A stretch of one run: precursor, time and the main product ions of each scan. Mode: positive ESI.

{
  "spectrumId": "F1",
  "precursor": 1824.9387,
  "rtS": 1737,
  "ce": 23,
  "data": {"478.391": 100,"524.908": 86,"367.032": 80}
}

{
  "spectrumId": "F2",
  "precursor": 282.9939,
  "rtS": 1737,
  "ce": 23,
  "data": {"103.109": 100,"125.996": 99,"70.965": 93,"211.256": 92,"218.056": 87,"115.019": 83}
}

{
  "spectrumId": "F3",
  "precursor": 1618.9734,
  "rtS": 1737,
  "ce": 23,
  "data": {"234.774": 100,"1207.118": 96,"1194.074": 94,"957.396": 88,"230.364": 81,"270.890": 79,"455.795": 76,"178.038": 73}
}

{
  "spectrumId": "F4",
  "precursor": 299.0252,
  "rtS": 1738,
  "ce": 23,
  "data": {"122.573": 100,"286.196": 93,"103.176": 93,"55.163": 91,"179.901": 89,"55.159": 89,"149.477": 88,"55.213": 85}
}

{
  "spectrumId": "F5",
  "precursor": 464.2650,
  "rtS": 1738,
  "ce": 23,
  "data": {"386.352": 100,"358.882": 97,"196.845": 93,"93.012": 88}
}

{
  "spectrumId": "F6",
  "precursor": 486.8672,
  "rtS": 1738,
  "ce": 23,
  "data": {"239.241": 100,"165.031": 96,"327.874": 96,"310.194": 96,"69.053": 92,"100.020": 92,"246.236": 90,"193.009": 89,"95.904": 85,"181.002": 81}
}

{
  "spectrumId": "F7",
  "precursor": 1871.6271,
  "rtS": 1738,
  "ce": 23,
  "data": {"1408.301": 100,"269.077": 94,"714.608": 90,"912.466": 88,"237.818": 77,"432.082": 76,"430.447": 76,"313.747": 74,"624.758": 72,"171.171": 71,"155.175": 70,"169.395": 70,"262.127": 70,"457.407": 68,"702.066": 67}
}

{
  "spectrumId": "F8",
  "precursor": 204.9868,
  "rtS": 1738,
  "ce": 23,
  "data": {"204.987": 100,"88.978": 26,"111.145": 12,"165.871": 12,"181.202": 11,"186.195": 11}
}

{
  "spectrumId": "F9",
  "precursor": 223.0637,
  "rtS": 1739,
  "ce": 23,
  "data": {"223.064": 100,"96.694": 15,"100.323": 15}
}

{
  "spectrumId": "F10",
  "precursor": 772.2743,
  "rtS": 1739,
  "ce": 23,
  "data": {"295.104": 100,"80.948": 88,"618.570": 77,"746.117": 67,"261.284": 66}
}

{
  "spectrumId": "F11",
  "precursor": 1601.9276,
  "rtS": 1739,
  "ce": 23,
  "data": {"386.031": 100,"351.944": 94,"281.490": 88,"158.746": 86}
}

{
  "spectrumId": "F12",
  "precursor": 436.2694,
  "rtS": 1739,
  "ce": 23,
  "data": {"416.057": 100,"128.947": 95,"159.999": 94,"234.226": 92,"340.234": 92,"74.885": 88}
}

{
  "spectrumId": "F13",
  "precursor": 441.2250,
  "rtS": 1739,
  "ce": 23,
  "data": {"441.224": 100,"367.049": 5,"340.932": 4,"57.956": 4,"108.860": 4,"76.991": 4}
}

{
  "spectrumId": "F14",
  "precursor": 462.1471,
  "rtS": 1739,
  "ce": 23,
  "data": {"148.918": 100,"100.891": 91,"323.761": 90,"306.934": 90,"222.806": 87,"344.137": 85}
}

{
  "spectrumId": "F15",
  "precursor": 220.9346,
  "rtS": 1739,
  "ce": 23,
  "data": {"90.977": 100,"130.092": 19}
}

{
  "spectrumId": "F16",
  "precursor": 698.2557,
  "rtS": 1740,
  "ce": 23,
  "data": {"369.122": 100,"295.104": 84,"585.842": 44,"529.469": 44,"239.095": 44,"264.248": 43,"239.966": 40,"644.684": 40,"322.745": 40,"91.112": 37,"98.065": 34}
}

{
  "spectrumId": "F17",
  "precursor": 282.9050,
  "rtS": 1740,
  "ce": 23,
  "data": {"65.811": 100,"109.516": 98,"67.253": 95,"52.803": 86,"99.772": 81,"101.637": 78,"56.134": 78,"88.762": 75}
}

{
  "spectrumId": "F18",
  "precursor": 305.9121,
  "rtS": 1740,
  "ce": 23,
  "data": {"114.003": 100,"96.021": 98,"134.154": 94,"170.857": 93,"189.832": 87}
}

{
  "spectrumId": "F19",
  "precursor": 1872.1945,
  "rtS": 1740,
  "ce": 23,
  "data": {"1590.123": 100,"311.871": 89,"180.767": 88,"207.865": 86,"221.153": 86,"152.152": 83,"359.074": 80,"237.799": 75}
}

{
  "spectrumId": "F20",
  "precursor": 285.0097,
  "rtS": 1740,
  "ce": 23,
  "data": {"78.097": 100,"62.016": 97,"228.825": 92,"280.712": 79}
}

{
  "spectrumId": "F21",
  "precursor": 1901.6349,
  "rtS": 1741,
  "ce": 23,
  "data": {"202.089": 100,"376.540": 72,"339.905": 72,"202.066": 70,"203.907": 67,"726.363": 67,"590.345": 65,"173.235": 63,"258.459": 63,"250.396": 63,"156.427": 62,"433.274": 61,"706.915": 57}
}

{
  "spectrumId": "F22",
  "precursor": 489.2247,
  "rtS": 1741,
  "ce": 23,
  "data": {"489.224": 100,"418.996": 9,"58.941": 7,"80.073": 7,"59.941": 7}
}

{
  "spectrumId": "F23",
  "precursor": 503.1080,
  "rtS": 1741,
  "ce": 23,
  "data": {"299.062": 100,"415.038": 86,"167.055": 72,"263.938": 36,"281.051": 33,"119.916": 32,"76.036": 31}
}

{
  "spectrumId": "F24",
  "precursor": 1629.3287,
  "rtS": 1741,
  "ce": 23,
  "data": {"1265.649": 100,"899.997": 89,"1081.700": 80,"215.539": 78,"202.495": 76,"382.794": 76,"584.165": 76,"1176.538": 73,"177.795": 69,"172.169": 67,"207.714": 67,"193.544": 66}
}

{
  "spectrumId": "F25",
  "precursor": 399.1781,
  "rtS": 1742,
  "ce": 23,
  "data": {"399.177": 100,"302.988": 3,"54.049": 2,"51.937": 2}
}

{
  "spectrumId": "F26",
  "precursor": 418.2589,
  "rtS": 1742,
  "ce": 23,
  "data": {"369.724": 100,"317.117": 79,"63.945": 79,"181.202": 75,"88.022": 74}
}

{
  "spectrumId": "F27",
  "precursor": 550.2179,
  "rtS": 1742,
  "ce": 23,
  "data": {"173.813": 100,"307.205": 97,"138.959": 96,"82.912": 92,"80.898": 88}
}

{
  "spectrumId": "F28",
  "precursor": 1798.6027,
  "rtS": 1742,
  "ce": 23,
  "data": {"202.089": 100,"351.778": 64,"751.605": 58,"907.836": 57}
}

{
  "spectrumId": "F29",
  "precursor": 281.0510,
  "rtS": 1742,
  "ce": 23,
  "data": {"281.051": 100,"70.494": 54,"60.749": 53,"127.173": 52,"102.430": 52,"151.932": 52,"184.110": 51,"61.643": 48,"89.413": 47}
}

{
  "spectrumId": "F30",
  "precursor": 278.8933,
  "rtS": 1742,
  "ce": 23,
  "data": {"71.959": 100,"71.906": 88}
}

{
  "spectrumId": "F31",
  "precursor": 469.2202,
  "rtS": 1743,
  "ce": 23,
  "data": {"469.218": 100,"442.447": 25,"289.901": 24,"152.856": 24,"82.045": 21}
}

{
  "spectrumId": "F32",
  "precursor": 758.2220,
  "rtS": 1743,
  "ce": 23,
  "data": {"299.062": 100,"429.089": 62,"503.107": 58,"415.037": 46,"359.028": 36,"355.070": 35,"281.051": 31,"239.095": 19,"221.085": 17,"341.019": 10,"149.045": 9,"167.056": 8,"225.043": 8,"107.967": 7,"295.104": 6,"408.079": 5,"733.776": 5,"616.719": 5}
}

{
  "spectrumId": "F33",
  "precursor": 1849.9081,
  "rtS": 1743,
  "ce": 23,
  "data": {"1782.865": 100,"241.731": 95,"1811.031": 93,"167.852": 92,"1212.727": 92,"1585.791": 87,"571.746": 87,"317.044": 87,"1211.533": 86,"675.665": 85,"212.831": 84,"273.986": 78}
}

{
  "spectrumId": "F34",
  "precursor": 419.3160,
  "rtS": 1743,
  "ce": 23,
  "data": {"117.005": 100,"242.153": 99,"282.905": 97,"294.982": 97,"128.844": 95,"88.868": 90,"97.094": 88,"305.868": 88,"153.193": 84,"101.099": 81}
}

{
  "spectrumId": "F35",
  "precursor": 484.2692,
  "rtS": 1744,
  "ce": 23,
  "data": {"484.273": 100,"58.961": 78,"375.378": 76,"96.982": 76,"247.022": 74,"170.076": 72}
}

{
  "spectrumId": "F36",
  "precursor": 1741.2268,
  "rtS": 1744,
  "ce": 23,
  "data": {"1154.044": 100,"663.193": 91,"972.295": 89,"637.832": 86}
}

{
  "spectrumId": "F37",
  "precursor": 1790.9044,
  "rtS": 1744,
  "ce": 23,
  "data": {"736.487": 100,"832.391": 91,"160.987": 90,"228.942": 88,"333.712": 86,"316.139": 84,"210.485": 77}
}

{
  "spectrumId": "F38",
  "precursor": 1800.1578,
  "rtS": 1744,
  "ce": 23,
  "data": {"570.859": 100,"330.440": 96,"216.628": 92,"188.687": 89}
}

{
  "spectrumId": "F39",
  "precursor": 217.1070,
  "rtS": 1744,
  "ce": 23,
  "data": {"217.107": 100,"155.071": 58,"99.026": 29}
}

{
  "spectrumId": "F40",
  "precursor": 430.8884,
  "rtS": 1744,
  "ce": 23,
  "data": {"361.027": 100,"358.254": 49,"95.050": 46,"104.097": 37,"51.955": 37}
}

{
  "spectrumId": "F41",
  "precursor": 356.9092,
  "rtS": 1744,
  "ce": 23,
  "data": {"91.058": 100,"287.008": 98,"57.028": 88,"308.083": 87,"61.885": 75}
}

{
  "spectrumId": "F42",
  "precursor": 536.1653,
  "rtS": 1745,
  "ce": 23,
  "data": {"299.062": 100,"415.039": 57,"281.051": 32,"503.106": 31,"93.912": 27,"430.407": 24,"139.012": 23}
}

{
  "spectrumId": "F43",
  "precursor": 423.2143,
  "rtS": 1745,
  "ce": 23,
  "data": {"423.214": 100,"202.089": 21,"156.892": 13,"109.084": 12,"129.915": 11,"86.054": 10}
}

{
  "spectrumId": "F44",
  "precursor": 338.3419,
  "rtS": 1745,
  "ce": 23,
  "data": {"338.342": 100,"178.842": 27,"63.988": 27,"198.952": 26,"318.845": 24,"54.053": 23,"71.897": 23}
}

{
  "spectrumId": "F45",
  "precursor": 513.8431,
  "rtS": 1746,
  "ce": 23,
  "data": {"63.108": 100,"117.635": 99,"183.291": 98,"76.618": 98,"146.381": 98,"63.984": 95,"57.415": 94,"68.167": 93,"65.915": 90,"201.137": 89,"81.765": 84}
}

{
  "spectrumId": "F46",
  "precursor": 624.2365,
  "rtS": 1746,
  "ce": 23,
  "data": {"239.095": 100,"202.089": 96,"461.844": 58,"277.172": 56,"145.815": 50,"557.695": 49,"165.138": 48}
}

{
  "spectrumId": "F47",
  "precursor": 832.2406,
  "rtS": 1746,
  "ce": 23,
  "data": {"355.070": 100,"299.062": 32,"221.085": 17,"281.051": 15,"239.096": 15,"429.090": 12,"415.037": 11,"577.124": 10,"125.074": 9,"390.253": 8,"710.051": 7,"760.203": 7,"222.271": 7,"137.970": 7,"135.838": 6,"160.818": 6}
}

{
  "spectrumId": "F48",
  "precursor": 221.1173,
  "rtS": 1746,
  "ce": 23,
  "data": {"221.117": 100,"90.977": 28,"141.919": 7,"193.152": 7,"185.217": 7}
}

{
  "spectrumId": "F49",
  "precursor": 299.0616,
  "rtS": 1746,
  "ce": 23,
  "data": {"299.061": 100,"130.869": 90,"158.818": 83,"103.122": 78,"151.095": 78,"91.064": 74}
}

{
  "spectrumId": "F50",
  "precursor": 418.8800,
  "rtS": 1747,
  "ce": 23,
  "data": {"108.128": 100,"109.819": 95,"142.381": 93,"340.815": 92,"81.836": 86,"142.844": 80,"74.302": 77,"56.458": 77,"117.195": 71}
}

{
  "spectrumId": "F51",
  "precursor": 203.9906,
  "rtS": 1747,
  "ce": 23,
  "data": {"203.991": 100,"193.156": 17,"89.978": 16,"147.879": 15}
}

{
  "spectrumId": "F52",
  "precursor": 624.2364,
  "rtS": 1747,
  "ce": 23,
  "data": {"261.155": 100,"81.010": 86,"449.666": 82,"107.055": 80,"168.115": 78,"566.303": 75,"137.921": 71}
}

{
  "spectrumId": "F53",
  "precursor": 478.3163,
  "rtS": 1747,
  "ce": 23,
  "data": {"286.066": 100,"214.078": 86,"69.932": 85,"63.951": 84,"316.220": 83,"173.895": 78}
}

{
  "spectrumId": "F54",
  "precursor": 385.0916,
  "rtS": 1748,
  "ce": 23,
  "data": {"385.092": 100,"262.228": 18,"100.966": 16,"120.945": 16,"84.864": 15,"337.747": 15}
}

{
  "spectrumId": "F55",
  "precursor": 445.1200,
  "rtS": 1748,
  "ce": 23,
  "data": {"359.028": 100,"429.090": 81,"364.049": 44,"295.201": 41}
}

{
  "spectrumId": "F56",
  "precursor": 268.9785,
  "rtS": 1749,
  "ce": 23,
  "data": {"214.472": 100,"79.241": 90,"64.610": 88,"141.473": 87,"79.762": 86,"114.656": 85,"155.881": 84,"55.469": 79}
}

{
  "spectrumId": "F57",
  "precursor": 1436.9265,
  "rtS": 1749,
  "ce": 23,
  "data": {"276.905": 100,"1246.561": 100,"512.807": 98,"417.797": 94,"263.943": 90,"940.551": 87}
}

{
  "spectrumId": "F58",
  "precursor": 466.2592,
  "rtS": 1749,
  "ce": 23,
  "data": {"65.894": 100,"264.878": 98,"194.093": 93,"398.944": 90}
}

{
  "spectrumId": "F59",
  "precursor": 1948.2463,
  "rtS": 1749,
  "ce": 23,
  "data": {"548.545": 100,"304.995": 91,"1602.435": 90,"1440.713": 88,"782.574": 85,"1360.520": 83,"427.290": 83,"820.088": 80,"1045.230": 78,"817.889": 76,"213.666": 75}
}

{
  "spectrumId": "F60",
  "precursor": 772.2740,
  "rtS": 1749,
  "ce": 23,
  "data": {"80.948": 100,"221.085": 94,"273.798": 77,"108.149": 76,"133.132": 75,"175.118": 73,"503.710": 73,"475.929": 71}
}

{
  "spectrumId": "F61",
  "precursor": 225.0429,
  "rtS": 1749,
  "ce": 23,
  "data": {"225.043": 100,"131.026": 29,"148.043": 28}
}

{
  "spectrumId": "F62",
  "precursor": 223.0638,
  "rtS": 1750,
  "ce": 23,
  "data": {"223.063": 100,"165.217": 12,"206.161": 11,"83.949": 11}
}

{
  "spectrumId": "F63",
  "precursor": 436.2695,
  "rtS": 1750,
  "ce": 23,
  "data": {"211.784": 100,"99.970": 93,"195.149": 91,"212.794": 75,"76.094": 73,"226.875": 69,"230.118": 68}
}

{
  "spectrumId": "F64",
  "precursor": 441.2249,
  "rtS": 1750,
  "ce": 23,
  "data": {"441.224": 100,"69.944": 6,"266.152": 6,"411.229": 5,"89.083": 5}
}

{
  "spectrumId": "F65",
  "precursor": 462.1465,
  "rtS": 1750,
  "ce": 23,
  "data": {"341.723": 100,"57.841": 84,"81.149": 82,"181.723": 82,"100.392": 80,"353.467": 77,"388.359": 76,"79.308": 74}
}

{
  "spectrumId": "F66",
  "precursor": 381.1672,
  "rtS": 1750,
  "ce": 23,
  "data": {"381.167": 100,"142.899": 6,"279.147": 6,"69.048": 6,"361.688": 6}
}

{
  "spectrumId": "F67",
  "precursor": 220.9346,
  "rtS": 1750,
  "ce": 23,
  "data": {"90.977": 100,"103.073": 18,"61.075": 17,"188.906": 17,"117.073": 17}
}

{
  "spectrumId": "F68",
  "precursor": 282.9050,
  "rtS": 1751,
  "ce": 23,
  "data": {"79.855": 100,"154.093": 87,"121.644": 81,"83.849": 80,"188.719": 78,"90.850": 73,"92.111": 71,"72.534": 69,"69.571": 63}
}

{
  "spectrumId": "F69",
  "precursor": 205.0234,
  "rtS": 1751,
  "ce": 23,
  "data": {"205.023": 100,"88.978": 15}
}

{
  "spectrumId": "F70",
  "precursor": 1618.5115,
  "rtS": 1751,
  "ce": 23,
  "data": {"910.549": 100,"163.674": 99,"609.032": 96,"343.987": 95,"525.290": 93,"181.220": 87,"191.643": 80,"203.239": 77}
}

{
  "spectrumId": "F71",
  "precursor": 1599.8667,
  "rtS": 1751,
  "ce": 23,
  "data": {"202.089": 100,"558.673": 62,"473.202": 61,"567.931": 56,"348.639": 53,"278.099": 52,"442.791": 52,"604.320": 48}
}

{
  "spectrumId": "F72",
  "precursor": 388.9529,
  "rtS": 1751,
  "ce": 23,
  "data": {"103.983": 100,"124.996": 98,"94.325": 97,"53.393": 93,"70.586": 92,"129.139": 89}
}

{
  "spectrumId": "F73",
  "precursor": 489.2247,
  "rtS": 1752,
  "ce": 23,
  "data": {"489.225": 100,"63.206": 8,"63.222": 6,"282.565": 6,"56.402": 6,"99.561": 6,"87.020": 6}
}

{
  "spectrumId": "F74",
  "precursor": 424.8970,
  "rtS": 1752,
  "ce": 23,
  "data": {"390.765": 100,"66.090": 97,"150.832": 97,"248.172": 96,"63.899": 93,"419.136": 90,"55.064": 87}
}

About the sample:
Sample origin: Homo sapiens
Instrument: Thermo Orbitrap Exploris 240
Study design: Human fibroblasts were infected with HCMV or mock-infected and fed a deuterium-labeled LPC(17:0) tracer or ethanol vehicle. Lipids were extracted at 24, 48 and 72 hours post infection to measure PC synthesis via the Lands cycle.
This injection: strain: HFF-hTERT fibroblasts; material: cultured fibroblast cells; treatment: mock infection; time: 48 hours post infection; sample source: Primary human fibroblast cells (HFF)
Study: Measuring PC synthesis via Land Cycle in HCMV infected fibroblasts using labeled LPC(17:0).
